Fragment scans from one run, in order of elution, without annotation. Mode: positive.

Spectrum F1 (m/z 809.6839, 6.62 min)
124.9993 | 5,
184.0724 | 100,
184.9598 | 4,
185.0752 | 27,
806.9946 | 13

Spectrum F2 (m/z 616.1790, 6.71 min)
165.0910 | 1,
339.2208 | 1,
429.3722 | 15,
478.3279 | 1,
498.1483 | 2,
543.1458 | 1,
557.1617 | 16,
614.2062 | 1,
616.1763 | 100

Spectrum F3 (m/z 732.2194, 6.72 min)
184.0725 | 100,
185.0757 | 8,
557.1651 | 4,
591.5256 | 6,
616.1757 | 24,
676.2340 | 3

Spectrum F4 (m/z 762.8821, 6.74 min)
124.9993 | 5,
184.0723 | 100,
185.0753 | 42,
186.0769 | 22,
760.1472 | 8,
760.5783 | 3

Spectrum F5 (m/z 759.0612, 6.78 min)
124.9994 | 2,
184.0728 | 100,
185.0756 | 6,
744.5879 | 80

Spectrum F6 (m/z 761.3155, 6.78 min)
86.0972 | 5,
124.9995 | 10,
184.0723 | 100,
184.8500 | 3,
184.8625 | 4,
184.9590 | 7,
185.0744 | 26,
496.3375 | 3,
497.3410 | 3,
758.1454 | 2,
758.5701 | 2,
759.1511 | 16,
759.5714 | 4

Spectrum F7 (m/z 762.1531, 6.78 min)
86.0972 | 2,
124.9995 | 6,
184.0725 | 100,
185.0752 | 33,
186.0770 | 8,
759.1522 | 2,
760.1471 | 4

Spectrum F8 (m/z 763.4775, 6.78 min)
124.9990 | 2,
184.0729 | 100,
185.0758 | 35,
186.0771 | 22,
187.0795 | 2,
761.1523 | 4,
761.5840 | 4

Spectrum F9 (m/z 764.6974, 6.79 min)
184.0726 | 100,
185.0755 | 44,
186.0769 | 43,
187.0800 | 9,
579.5305 | 21

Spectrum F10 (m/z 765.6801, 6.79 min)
184.0724 | 100,
185.0753 | 41,
186.0774 | 49,
187.0790 | 13,
579.5332 | 26,
580.5390 | 10,
762.1405 | 3,
763.5922 | 66

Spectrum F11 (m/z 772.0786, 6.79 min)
184.0726 | 100,
185.0755 | 7,
186.0769 | 3,
504.3436 | 3,
577.5131 | 3,
580.5322 | 6,
599.5010 | 3,
723.4878 | 5,
724.4982 | 3,
760.5835 | 36,
761.5887 | 37,
762.5964 | 3,
763.5933 | 5,
764.5933 | 73,
765.5979 | 54

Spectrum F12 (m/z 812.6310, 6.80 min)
184.0726 | 74,
185.0750 | 12,
186.0768 | 4,
794.6014 | 14,
798.5984 | 100,
810.0004 | 2

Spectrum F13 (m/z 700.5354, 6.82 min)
266.2838 | 2,
279.2665 | 2,
313.2713 | 1,
337.2726 | 57,
364.2609 | 23,
438.2959 | 1,
445.3672 | 6,
460.2817 | 4,
559.5078 | 14,
682.5209 | 2,
700.5270 | 100

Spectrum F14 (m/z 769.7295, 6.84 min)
184.0728 | 62,
185.0757 | 5,
628.5370 | 27,
758.5682 | 40,
760.5849 | 92,
761.5876 | 100,
762.5918 | 17

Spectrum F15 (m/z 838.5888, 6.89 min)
184.0724 | 49,
185.0757 | 11,
186.0767 | 5,
836.6104 | 100

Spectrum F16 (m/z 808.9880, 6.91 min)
124.9992 | 4,
184.0726 | 100,
185.0748 | 3,
524.3715 | 3,
603.5337 | 4,
625.5168 | 5,
626.5209 | 2,
749.5070 | 6,
750.5090 | 3,
786.5970 | 53,
787.6022 | 6,
788.6033 | 8,
789.6079 | 4

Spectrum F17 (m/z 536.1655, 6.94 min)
147.0648 | 2,
149.0442 | 5,
167.0543 | 13,
223.0625 | 4,
225.0435 | 4,
239.0939 | 7,
267.0003 | 2,
281.0505 | 11,
283.0313 | 4,
297.0817 | 2,
299.0615 | 87,
344.9757 | 11,
359.0291 | 13,
415.0358 | 24,
433.0503 | 2,
503.1055 | 31,
519.1390 | 25,
536.1635 | 100

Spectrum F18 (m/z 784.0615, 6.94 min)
124.9983 | 2,
167.0547 | 4,
184.0721 | 100,
185.0764 | 4,
239.0940 | 3,
283.0326 | 3,
299.0609 | 35,
344.9768 | 7,
359.0282 | 5,
415.0330 | 8,
503.1057 | 13,
519.1356 | 10,
536.1632 | 33,
760.5834 | 2

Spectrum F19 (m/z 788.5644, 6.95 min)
124.9995 | 5,
184.0728 | 100,
185.0755 | 43,
186.0772 | 21,
784.5841 | 4,
786.0795 | 12

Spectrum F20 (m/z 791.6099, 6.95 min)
124.9996 | 3,
184.0730 | 72,
185.0759 | 29,
186.0772 | 16,
788.6057 | 100,
791.6128 | 64

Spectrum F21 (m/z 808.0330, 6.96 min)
146.9801 | 3,
184.0722 | 79,
185.0752 | 7,
186.0759 | 4,
603.5319 | 6,
625.5150 | 24,
749.5066 | 26,
786.5992 | 74,
787.6030 | 100,
788.6036 | 60,
789.6095 | 3,
790.6123 | 3,
791.6138 | 72,
805.9888 | 2

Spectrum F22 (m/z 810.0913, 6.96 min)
86.0974 | 2,
124.9997 | 6,
184.0728 | 100,
184.8503 | 2,
184.8644 | 2,
184.9602 | 5,
185.0662 | 3,
185.1665 | 2,
524.3702 | 4,
808.0084 | 15,
808.5817 | 4

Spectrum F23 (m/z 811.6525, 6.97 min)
86.0971 | 2,
124.9995 | 6,
184.0724 | 100,
184.8499 | 2,
184.9598 | 5,
185.0748 | 28,
525.3729 | 2,
809.0032 | 15

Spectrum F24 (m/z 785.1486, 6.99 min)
124.9998 | 2,
184.0731 | 100,
185.0765 | 9,
761.5864 | 2,
782.5629 | 3,
783.5681 | 3

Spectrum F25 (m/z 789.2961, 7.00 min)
124.9997 | 3,
184.0736 | 100,
185.0764 | 34,
186.0779 | 20,
785.5849 | 2,
787.0776 | 4

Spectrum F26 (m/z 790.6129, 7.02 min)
184.0731 | 11,
185.0763 | 5,
186.0776 | 5,
187.0804 | 1,
628.5856 | 1,
788.0709 | 1,
788.6062 | 1,
790.6118 | 100

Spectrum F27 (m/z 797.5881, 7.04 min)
184.0727 | 80,
185.0748 | 3,
502.3250 | 2,
603.5366 | 2,
625.5170 | 7,
628.5355 | 3,
656.5591 | 2,
749.5060 | 9,
750.5140 | 2,
774.5992 | 100,
786.5994 | 78,
787.6031 | 20

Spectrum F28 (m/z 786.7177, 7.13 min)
86.0975 | 3,
124.9997 | 6,
184.0727 | 100,
184.8507 | 3,
184.8641 | 3,
184.9599 | 6,
185.0677 | 5,
185.1673 | 4,
524.3704 | 5,
784.0831 | 16

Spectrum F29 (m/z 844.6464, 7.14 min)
184.0730 | 32,
786.6002 | 100,
844.6491 | 20

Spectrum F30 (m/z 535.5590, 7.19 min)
252.2678 | 8,
253.2710 | 7,
264.2683 | 93,
265.2716 | 100,
282.2791 | 11,
283.2826 | 12,
505.5183 | 5,
517.5157 | 19

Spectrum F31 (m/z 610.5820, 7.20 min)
59.0626 | 12,
252.2681 | 5,
253.2702 | 5,
264.2685 | 45,
265.2710 | 62,
282.2787 | 6,
283.2820 | 6,
505.5175 | 2,
517.5224 | 8,
534.5216 | 2,
535.5269 | 100,
610.5881 | 41

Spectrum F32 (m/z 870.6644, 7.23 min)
184.0733 | 27,
812.6169 | 100,
870.6699 | 13

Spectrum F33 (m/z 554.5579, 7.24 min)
253.2716 | 3,
264.2680 | 20,
265.2713 | 35,
266.2746 | 18,
282.2784 | 3,
283.2816 | 5,
284.2845 | 2,
506.5185 | 3,
518.5192 | 8,
534.5237 | 3,
536.5313 | 100

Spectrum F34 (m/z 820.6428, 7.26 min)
184.0728 | 86,
655.5587 | 10,
679.5660 | 4,
762.5998 | 94,
786.5987 | 2,
787.6030 | 3,
796.6200 | 100,
812.6150 | 7,
813.6142 | 2

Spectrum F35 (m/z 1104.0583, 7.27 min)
184.0732 | 39,
264.2689 | 4,
516.5125 | 2,
534.5234 | 49,
552.5347 | 21,
836.6157 | 100,
1104.0648 | 12

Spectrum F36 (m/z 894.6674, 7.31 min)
184.0723 | 17,
836.6144 | 34,
862.6307 | 100,
894.6663 | 8

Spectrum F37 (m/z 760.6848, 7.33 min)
184.0733 | 100,
185.0757 | 3,
579.5339 | 39,
758.1519 | 4

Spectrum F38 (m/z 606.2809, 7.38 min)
215.1422 | 12,
216.1453 | 9,
223.0511 | 35,
224.0543 | 16,
241.0618 | 9,
271.2049 | 28,
272.2084 | 35,
279.1143 | 100,
280.1174 | 80,
297.1238 | 14,
298.1270 | 12,
335.1768 | 58,
336.1804 | 74,
343.0847 | 10,
344.0881 | 8,
494.1925 | 16,
550.2545 | 27,
604.3770 | 9

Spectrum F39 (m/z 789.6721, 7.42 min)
86.0970 | 2,
124.9993 | 6,
184.0723 | 100,
184.8500 | 2,
184.9597 | 5,
185.0748 | 29,
524.3693 | 2,
525.3728 | 3,
787.0911 | 15

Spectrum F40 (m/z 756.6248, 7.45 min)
184.0729 | 5,
264.2682 | 9,
558.5618 | 3,
576.5711 | 15,
594.5839 | 2,
613.5541 | 100,
614.5569 | 8,
615.5631 | 65,
738.6247 | 35,
754.5732 | 60

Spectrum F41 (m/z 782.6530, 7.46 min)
184.0727 | 93,
264.2679 | 29,
282.2796 | 3,
576.5695 | 4,
584.5750 | 12,
602.5847 | 47,
613.5530 | 6,
614.5556 | 3,
615.5609 | 20,
620.5965 | 7,
641.5760 | 19,
738.6221 | 10,
754.5724 | 3,
756.5798 | 26,
764.6390 | 100,
780.0633 | 3

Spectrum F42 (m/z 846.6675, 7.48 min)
184.0726 | 17,
788.6160 | 100,
838.6306 | 24,
846.6660 | 22

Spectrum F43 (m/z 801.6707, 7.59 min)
184.0728 | 28,
185.0759 | 5,
186.0777 | 2,
632.5693 | 1,
758.5137 | 1,
773.6493 | 14,
783.6660 | 1,
799.1056 | 1,
801.6725 | 100

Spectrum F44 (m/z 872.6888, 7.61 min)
184.0728 | 13,
801.6713 | 19,
814.6318 | 100,
872.6826 | 27

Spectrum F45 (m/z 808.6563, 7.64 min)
146.9814 | 3,
184.0728 | 73,
262.2521 | 5,
264.2683 | 5,
603.5338 | 6,
610.5904 | 6,
625.5158 | 24,
628.6023 | 18,
646.6119 | 3,
749.5080 | 33,
790.6542 | 38,
799.6686 | 100,
805.9960 | 4

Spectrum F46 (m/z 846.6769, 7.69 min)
184.0729 | 25,
788.6156 | 39,
838.6307 | 100

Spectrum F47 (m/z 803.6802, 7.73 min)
184.0728 | 100,
185.0759 | 13,
413.2666 | 12,
580.5369 | 6,
623.6158 | 10,
640.6222 | 5,
641.6274 | 25,
721.5063 | 88,
760.5286 | 5,
801.0684 | 5

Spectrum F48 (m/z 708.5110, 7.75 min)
429.3690 | 6,
495.2677 | 4,
551.3287 | 5,
607.3927 | 8,
641.5099 | 100,
641.6427 | 3,
663.4517 | 19,
708.5112 | 33

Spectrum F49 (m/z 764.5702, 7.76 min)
102.1270 | 8,
184.0727 | 86,
185.0747 | 21,
186.0760 | 9,
429.3687 | 2,
495.2628 | 14,
551.3312 | 10,
567.5520 | 6,
579.5318 | 28,
607.3984 | 29,
641.5109 | 75,
663.4485 | 45,
705.5295 | 2,
708.5109 | 41,
708.5728 | 4,
750.5605 | 100,
750.6299 | 57

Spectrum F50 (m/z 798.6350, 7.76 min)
184.0725 | 27,
185.0774 | 2,
391.2828 | 3,
579.5343 | 5,
618.6132 | 2,
641.5093 | 4,
657.5768 | 5,
663.4600 | 2,
708.5078 | 4,
750.5590 | 6,
750.6325 | 4,
760.5912 | 1,
763.6368 | 2,
764.6060 | 66,
780.6677 | 3,
787.6703 | 2,
788.6682 | 2,
798.6297 | 100

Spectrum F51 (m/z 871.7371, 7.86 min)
184.0725 | 21,
813.6852 | 100,
816.6929 | 22,
871.7368 | 14

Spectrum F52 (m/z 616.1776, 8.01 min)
149.0240 | 3,
279.1620 | 2,
301.1418 | 1,
391.2726 | 2,
391.2914 | 1,
413.2653 | 27,
461.2965 | 1,
478.3570 | 2,
478.3856 | 7,
557.1627 | 8,
614.2108 | 1,
616.1764 | 100

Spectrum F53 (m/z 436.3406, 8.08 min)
71.0874 | 9,
113.1303 | 17,
149.0233 | 100,
167.0326 | 30,
258.0450 | 6,
279.1595 | 10,
391.2776 | 43,
419.3152 | 7,
426.2867 | 21,
426.3069 | 9,
426.4114 | 14,
436.3373 | 62

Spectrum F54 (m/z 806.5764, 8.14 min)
184.0732 | 40,
185.0763 | 5,
387.2892 | 3,
420.3249 | 3,
784.6778 | 2,
802.6873 | 100,
806.5837 | 42

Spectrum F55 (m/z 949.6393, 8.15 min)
184.0723 | 5,
219.1737 | 13,
255.1387 | 4,
311.1998 | 4,
653.6035 | 3,
655.5761 | 3,
764.5931 | 6,
777.5916 | 5,
779.5523 | 7,
779.6071 | 3,
820.4799 | 4,
823.6657 | 15,
836.6172 | 9,
836.6628 | 21,
838.6271 | 100,
876.5492 | 6,
932.6180 | 6,
949.6357 | 34

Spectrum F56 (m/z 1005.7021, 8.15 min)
199.0746 | 7,
219.1727 | 35,
255.1369 | 25,
311.2000 | 32,
367.2621 | 6,
655.5596 | 7,
764.4268 | 11,
779.5505 | 6,
820.4856 | 15,
823.6580 | 15,
836.6626 | 18,
838.6313 | 61,
838.6811 | 5,
876.5524 | 31,
932.6106 | 35,
949.6410 | 72,
988.7601 | 7,
1005.7021 | 100

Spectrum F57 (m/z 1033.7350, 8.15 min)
219.1746 | 40,
255.1356 | 26,
311.2002 | 54,
367.2617 | 8,
413.2655 | 13,
643.5259 | 32,
764.4302 | 12,
820.4849 | 25,
823.6713 | 7,
836.6030 | 7,
836.6604 | 12,
838.6331 | 41,
876.5544 | 33,
932.6102 | 52,
949.6305 | 38,
949.7029 | 6,
1005.7039 | 100,
1033.7257 | 26

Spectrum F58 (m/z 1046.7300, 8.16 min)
59.0629 | 6,
219.1748 | 6,
255.1391 | 4,
311.1995 | 6,
413.2664 | 8,
643.5286 | 18,
764.4169 | 3,
820.4877 | 7,
838.6303 | 7,
838.6780 | 3,
876.5522 | 8,
932.6132 | 14,
949.6458 | 7,
1005.7069 | 19,
1005.7450 | 3,
1033.7413 | 11,
1033.7933 | 6,
1046.7310 | 100

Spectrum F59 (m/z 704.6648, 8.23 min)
59.0619 | 3,
370.3509 | 3,
407.2523 | 3,
553.4617 | 5,
576.5297 | 17,
579.5320 | 100,
589.4696 | 3,
589.5297 | 16,
650.6288 | 4,
666.4411 | 3,
668.5873 | 73,
668.6551 | 3,
669.5821 | 2,
694.5352 | 23,
704.6652 | 9

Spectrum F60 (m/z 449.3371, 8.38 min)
59.0622 | 100,
216.9791 | 12,
258.0460 | 2,
264.2722 | 8,
410.2765 | 10,
410.3137 | 5,
427.2816 | 8,
449.3412 | 51

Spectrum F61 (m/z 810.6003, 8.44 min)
184.0728 | 11,
337.2751 | 1,
413.2652 | 1,
474.3693 | 1,
515.4137 | 1,
627.5251 | 1,
669.6176 | 20,
751.5215 | 1,
810.6070 | 100

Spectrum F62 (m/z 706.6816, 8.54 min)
59.0622 | 15,
264.2699 | 1,
407.3126 | 1,
495.2665 | 1,
551.3325 | 1,
607.3883 | 2,
630.6154 | 3,
648.6282 | 1,
663.4531 | 3,
670.6086 | 10,
680.4767 | 1,
680.5811 | 2,
680.6647 | 16,
706.6805 | 100

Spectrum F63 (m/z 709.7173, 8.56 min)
59.0617 | 2,
88.1125 | 12,
252.2693 | 4,
264.2680 | 28,
282.2787 | 4,
579.5370 | 7,
604.6022 | 20,
612.6021 | 8,
619.5146 | 5,
622.6122 | 4,
630.6188 | 100,
648.6282 | 33,
650.1397 | 6,
664.4493 | 3,
693.4797 | 3,
693.6035 | 3,
693.6818 | 3,
709.7100 | 46

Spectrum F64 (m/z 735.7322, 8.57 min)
88.1126 | 30,
184.0708 | 10,
264.2699 | 8,
282.2780 | 3,
579.5401 | 3,
604.6039 | 8,
612.6101 | 6,
617.1796 | 4,
618.1815 | 3,
619.5193 | 4,
622.6166 | 4,
630.6165 | 38,
648.6292 | 15,
650.1329 | 4,
709.5103 | 5,
709.6011 | 10,
709.7167 | 37,
735.7337 | 100

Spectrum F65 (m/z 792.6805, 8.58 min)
184.0724 | 13,
493.3883 | 7,
603.5336 | 4,
645.6188 | 7,
786.6014 | 100,
792.6773 | 20

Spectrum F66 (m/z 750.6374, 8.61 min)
88.1130 | 8,
147.1161 | 3,
283.1995 | 3,
301.2162 | 4,
319.2264 | 6,
367.3294 | 5,
369.3505 | 99,
579.5338 | 66,
617.1891 | 4,
631.5582 | 10,
631.6163 | 5,
649.6529 | 3,
687.5664 | 9,
694.5300 | 13,
722.4871 | 11,
722.5347 | 4,
722.6000 | 42,
750.6400 | 100

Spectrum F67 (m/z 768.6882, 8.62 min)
88.1121 | 2,
184.0727 | 17,
301.0595 | 3,
310.3102 | 5,
361.2733 | 4,
616.1736 | 3,
627.5322 | 2,
758.2209 | 13,
758.5700 | 15,
762.2224 | 17,
762.5987 | 100,
763.1829 | 4,
763.2186 | 4,
768.6839 | 12

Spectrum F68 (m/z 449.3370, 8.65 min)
59.0620 | 100,
149.0228 | 49,
167.0321 | 14,
191.0692 | 3,
209.0729 | 3,
279.1618 | 17,
308.0082 | 2,
361.2141 | 3,
391.2831 | 60,
391.3169 | 4,
436.3440 | 34,
449.3376 | 37

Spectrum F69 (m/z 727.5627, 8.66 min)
59.0610 | 1,
59.0717 | 1,
335.2208 | 5,
359.2184 | 9,
369.3533 | 4,
478.4019 | 1,
616.1813 | 11,
656.1634 | 2,
657.1748 | 1,
676.2322 | 2,
698.5878 | 7,
698.6139 | 3,
703.5651 | 47,
727.5643 | 100

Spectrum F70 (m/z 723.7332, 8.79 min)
88.1119 | 12,
161.1317 | 4,
355.1880 | 8,
369.3499 | 64,
370.3552 | 82,
579.5345 | 100,
618.6185 | 8,
645.4431 | 7,
656.5798 | 4,
663.4558 | 4,
670.5665 | 4,
688.5774 | 10,
694.5378 | 14,
694.6086 | 3,
694.6807 | 43,
706.5080 | 3,
706.5874 | 4,
723.7332 | 37

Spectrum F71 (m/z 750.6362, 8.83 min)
88.1129 | 4,
369.3519 | 7,
620.5062 | 5,
705.4953 | 4,
709.3586 | 4,
727.5646 | 18,
737.6201 | 18,
739.4967 | 4,
739.5192 | 5,
739.6312 | 100,
750.6372 | 60

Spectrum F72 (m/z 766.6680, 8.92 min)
88.1124 | 2,
612.5951 | 15,
647.5585 | 100,
766.6624 | 28

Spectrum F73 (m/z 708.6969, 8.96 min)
59.0622 | 15,
264.2682 | 1,
409.3315 | 3,
411.3456 | 1,
435.3491 | 1,
575.5072 | 2,
603.5325 | 2,
632.6343 | 3,
650.6418 | 1,
664.6569 | 3,
672.6258 | 12,
682.6053 | 2,
682.6704 | 5,
708.6965 | 100

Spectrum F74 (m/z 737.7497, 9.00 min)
88.1127 | 25,
264.2674 | 4,
282.2798 | 1,
384.3705 | 1,
450.2932 | 1,
579.5325 | 1,
614.6199 | 2,
632.6321 | 17,
650.6423 | 7,
656.6507 | 2,
688.5202 | 2,
688.5974 | 13,
702.5828 | 1,
720.5143 | 2,
720.5868 | 1,
737.7480 | 100

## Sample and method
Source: Mus musculus
Treatment: maternal Mediterranean high-fat diet, no BPA
Material: plasma
Time: 10 months
Study: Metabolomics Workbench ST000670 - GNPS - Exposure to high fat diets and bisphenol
